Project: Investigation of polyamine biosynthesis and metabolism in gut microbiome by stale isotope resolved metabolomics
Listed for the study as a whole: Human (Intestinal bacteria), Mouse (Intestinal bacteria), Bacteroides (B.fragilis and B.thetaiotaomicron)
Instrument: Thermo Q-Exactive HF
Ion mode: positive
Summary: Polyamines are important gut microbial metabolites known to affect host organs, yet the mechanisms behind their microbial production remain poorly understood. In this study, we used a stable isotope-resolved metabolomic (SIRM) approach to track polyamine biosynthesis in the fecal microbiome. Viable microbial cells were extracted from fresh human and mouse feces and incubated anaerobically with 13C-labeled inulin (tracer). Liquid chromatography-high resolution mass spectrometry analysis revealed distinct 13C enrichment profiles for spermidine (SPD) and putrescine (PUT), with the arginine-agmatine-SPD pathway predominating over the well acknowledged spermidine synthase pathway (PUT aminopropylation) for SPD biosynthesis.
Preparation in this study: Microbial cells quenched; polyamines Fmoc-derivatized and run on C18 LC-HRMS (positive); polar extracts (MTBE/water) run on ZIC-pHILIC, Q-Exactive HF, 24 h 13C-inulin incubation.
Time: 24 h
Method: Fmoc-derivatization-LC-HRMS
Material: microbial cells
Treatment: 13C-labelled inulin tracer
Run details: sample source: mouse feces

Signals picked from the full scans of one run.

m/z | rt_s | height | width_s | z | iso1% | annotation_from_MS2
256.096 | 461 | 9.2e6 | 8 | - | - |
402.173 | 461 | 3.8e6 | 10 | - | - |
180.088 | 461 | 2.1e8 | 8 | - | - |
134.045 | 461 | 2.0e7 | 4 | 1 | 5 |
78.019 | 462 | 4.0e7 | 2 | - | - |
134.045 | 464 | 1.4e7 | 3 | - | - | C4H8NO4+
158.154 | 466 | 3.5e7 | 7 | 1 | 0 | C9H20NO+
394.068 | 466 | 4.5e6 | 14 | 1 | 20 |
99.081 | 469 | 7.5e6 | 8 | - | - |
101.060 | 469 | 5.7e6 | 7 | - | - |
89.060 | 469 | 4.1e6 | 7 | - | - |
316.320 | 471 | 7.1e6 | 13 | 1 | 21 | C19H42NO2+
255.159 | 474 | 1.7e7 | 5 | 1 | 14 | C14H23O4+
179.077 | 476 | 3.9e6 | 2 | - | - |
101.060 | 477 | 5.1e6 | 7 | - | - |
179.085 | 478 | 7.0e8 | 8 | 1 | 15 |
178.077 | 478 | 9.1e6 | 9 | - | - |
262.083 | 478 | 5.1e6 | 4 | 1 | 19 |
182.081 | 479 | 1.1e7 | 5 | 1 | 11 |
404.149 | 479 | 4.1e6 | 5 | 1 | 27 |
136.076 | 479 | 4.1e6 | 5 | 1 | 8 |
179.092 | 480 | 5.5e6 | 5 | - | - |
334.104 | 481 | 2.7e7 | 6 | 1 | 23 |
99.081 | 483 | 7.9e6 | 4 | - | - |
312.122 | 483 | 2.2e7 | 7 | 1 | 23 | C18H18NO4+
90.055 | 484 | 1.8e7 | 7 | 1 | 7 | C3H8NO2+
134.045 | 484 | 1.4e7 | 7 | 1 | 8 |
329.149 | 484 | 8.6e6 | 7 | 1 | 23 |
101.060 | 486 | 5.6e6 | 7 | - | - |
473.137 | 487 | 5.9e6 | 6 | 1 | 27 | C23H25N2O7S+
89.060 | 490 | 3.9e6 | 1 | - | - |
100.076 | 490 | 1.4e7 | 3 | - | - |
412.320 | 490 | 3.9e6 | 6 | 1 | 30 |
340.154 | 490 | 5.4e7 | 7 | - | - |
362.135 | 490 | 1.8e7 | 8 | 1 | 21 |
162.076 | 490 | 6.6e6 | 7 | 1 | 8 | C6H12NO4+
296.164 | 490 | 5.5e6 | 7 | 1 | 20 | C19H22NO2+
118.086 | 491 | 2.6e7 | 7 | 1 | 6 | C5H12NO2+
341.157 | 492 | 1.2e7 | 7 | 1 | 14 |
101.060 | 492 | 9.6e6 | 10 | - | - |
